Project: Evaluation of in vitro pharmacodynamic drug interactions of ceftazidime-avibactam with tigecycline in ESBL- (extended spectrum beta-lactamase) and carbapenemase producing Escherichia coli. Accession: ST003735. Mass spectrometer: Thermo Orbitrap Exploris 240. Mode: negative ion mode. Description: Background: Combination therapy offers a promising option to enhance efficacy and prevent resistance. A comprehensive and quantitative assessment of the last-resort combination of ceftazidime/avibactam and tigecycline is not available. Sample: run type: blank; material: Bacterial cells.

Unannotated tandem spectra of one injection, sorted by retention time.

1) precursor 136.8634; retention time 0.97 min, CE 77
| MZ | abundance |
| --- | --- |
| 59.0140 | 1 |
| 70.0748 | 1 |
| 75.9288 | 1 |
| 94.9802 | 1 |
| 99.9263 | 1 |
| 136.8631 | 100 |

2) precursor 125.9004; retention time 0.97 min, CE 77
| MZ | abundance |
| --- | --- |
| 53.4696 | 1 |
| 66.2313 | 1 |
| 86.3719 | 1 |
| 105.1658 | 1 |
| 121.0418 | 1 |
| 125.9000 | 100 |

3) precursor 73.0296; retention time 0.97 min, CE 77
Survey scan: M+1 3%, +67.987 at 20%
| MZ | abundance |
| --- | --- |
| 73.0296 | 100 |

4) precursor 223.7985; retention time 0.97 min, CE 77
| MZ | abundance |
| --- | --- |
| 123.9023 | 100 |
| 125.9000 | 95 |
| 134.8657 | 3 |
| 223.7986 | 20 |

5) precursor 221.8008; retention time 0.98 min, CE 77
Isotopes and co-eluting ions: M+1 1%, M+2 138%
| MZ | abundance |
| --- | --- |
| 123.9023 | 100 |
| 221.8007 | 17 |

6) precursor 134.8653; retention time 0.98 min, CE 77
| MZ | abundance |
| --- | --- |
| 99.9262 | 1 |
| 134.8656 | 100 |

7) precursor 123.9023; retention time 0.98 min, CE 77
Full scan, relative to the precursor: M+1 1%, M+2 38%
| MZ | abundance |
| --- | --- |
| 41.0144 | 2 |
| 56.0807 | 1 |
| 63.0782 | 1 |
| 82.0298 | 1 |
| 82.0416 | 1 |
| 92.8906 | 1 |
| 96.8534 | 1 |
| 123.9023 | 100 |

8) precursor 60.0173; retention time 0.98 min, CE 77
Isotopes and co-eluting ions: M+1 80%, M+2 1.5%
| MZ | abundance |
| --- | --- |
| 60.0173 | 100 |

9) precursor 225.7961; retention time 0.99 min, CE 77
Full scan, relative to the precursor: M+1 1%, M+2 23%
| MZ | abundance |
| --- | --- |
| 123.9022 | 27 |
| 125.9001 | 100 |
| 127.8976 | 24 |
| 225.7965 | 15 |

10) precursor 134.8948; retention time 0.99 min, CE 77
| MZ | abundance |
| --- | --- |
| 99.9261 | 12 |
| 134.8935 | 100 |

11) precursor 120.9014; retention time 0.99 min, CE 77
| MZ | abundance |
| --- | --- |
| 63.0843 | 61 |
| 80.0761 | 57 |
| 120.9018 | 100 |

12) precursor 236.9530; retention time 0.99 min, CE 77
| MZ | abundance |
| --- | --- |
| 99.9260 | 28 |
| 114.9367 | 49 |
| 116.9286 | 100 |
| 134.8658 | 26 |
| 136.8635 | 39 |

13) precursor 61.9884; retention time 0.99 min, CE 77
| MZ | abundance |
| --- | --- |
| 45.9935 | 6 |
| 61.9885 | 100 |

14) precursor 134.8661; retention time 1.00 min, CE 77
| MZ | abundance |
| --- | --- |
| 99.9259 | 1 |
| 134.8656 | 100 |

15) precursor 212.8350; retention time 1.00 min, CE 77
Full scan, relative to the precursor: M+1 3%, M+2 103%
| MZ | abundance |
| --- | --- |
| 88.9189 | 4 |
| 114.9365 | 100 |
| 123.9022 | 38 |
| 212.8358 | 11 |

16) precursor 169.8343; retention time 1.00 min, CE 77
| MZ | abundance |
| --- | --- |
| 132.8681 | 31 |
| 134.8656 | 100 |
| 169.8343 | 21 |

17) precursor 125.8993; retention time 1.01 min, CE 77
| MZ | abundance |
| --- | --- |
| 69.0248 | 1 |
| 79.0886 | 1 |
| 110.9557 | 1 |
| 125.9001 | 100 |

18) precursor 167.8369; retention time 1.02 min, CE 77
| MZ | abundance |
| --- | --- |
| 132.8681 | 100 |
| 167.8369 | 17 |

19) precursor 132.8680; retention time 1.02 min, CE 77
| MZ | abundance |
| --- | --- |
| 132.8424 | 1 |
| 132.8470 | 1 |
| 132.8681 | 100 |

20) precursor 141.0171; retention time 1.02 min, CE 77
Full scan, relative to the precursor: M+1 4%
| MZ | abundance |
| --- | --- |
| 48.9700 | 2 |
| 59.0139 | 100 |
| 93.9861 | 2 |

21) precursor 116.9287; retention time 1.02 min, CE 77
| MZ | abundance |
| --- | --- |
| 45.8611 | 4 |
| 47.5642 | 3 |
| 99.9260 | 37 |
| 116.9285 | 100 |

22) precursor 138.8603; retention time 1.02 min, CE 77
| MZ | abundance |
| --- | --- |
| 40.7772 | 7 |
| 41.7387 | 8 |
| 44.8084 | 7 |
| 58.7758 | 6 |
| 63.5697 | 7 |
| 64.6152 | 8 |
| 87.1499 | 8 |
| 110.4169 | 8 |
| 138.8600 | 100 |

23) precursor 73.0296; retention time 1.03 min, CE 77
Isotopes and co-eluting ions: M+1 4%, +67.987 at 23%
| MZ | abundance |
| --- | --- |
| 73.0296 | 100 |

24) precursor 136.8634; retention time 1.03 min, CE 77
| MZ | abundance |
| --- | --- |
| 40.9685 | 1 |
| 59.0139 | 1 |
| 81.0507 | 1 |
| 92.9769 | 1 |
| 109.9343 | 1 |
| 136.8631 | 100 |

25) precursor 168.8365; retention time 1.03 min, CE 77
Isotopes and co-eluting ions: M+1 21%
| MZ | abundance |
| --- | --- |
| 134.8660 | 36 |
| 152.0528 | 13 |
| 156.8129 | 13 |
| 168.8363 | 100 |

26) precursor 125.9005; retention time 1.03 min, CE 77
| MZ | abundance |
| --- | --- |
| 40.7660 | 1 |
| 46.1395 | 1 |
| 56.4938 | 1 |
| 60.7395 | 1 |
| 99.6446 | 1 |
| 104.5338 | 1 |
| 125.9001 | 100 |

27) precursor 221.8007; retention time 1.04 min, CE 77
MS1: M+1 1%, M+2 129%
| MZ | abundance |
| --- | --- |
| 123.9023 | 100 |
| 221.8010 | 17 |

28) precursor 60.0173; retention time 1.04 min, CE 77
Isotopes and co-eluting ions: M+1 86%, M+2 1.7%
| MZ | abundance |
| --- | --- |
| 59.9854 | 1 |
| 60.0173 | 100 |

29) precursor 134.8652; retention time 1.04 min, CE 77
| MZ | abundance |
| --- | --- |
| 99.9259 | 1 |
| 134.8656 | 100 |

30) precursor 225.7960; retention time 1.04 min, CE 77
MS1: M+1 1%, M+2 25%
| MZ | abundance |
| --- | --- |
| 123.9023 | 24 |
| 125.8999 | 100 |
| 127.8976 | 25 |
| 225.7961 | 19 |
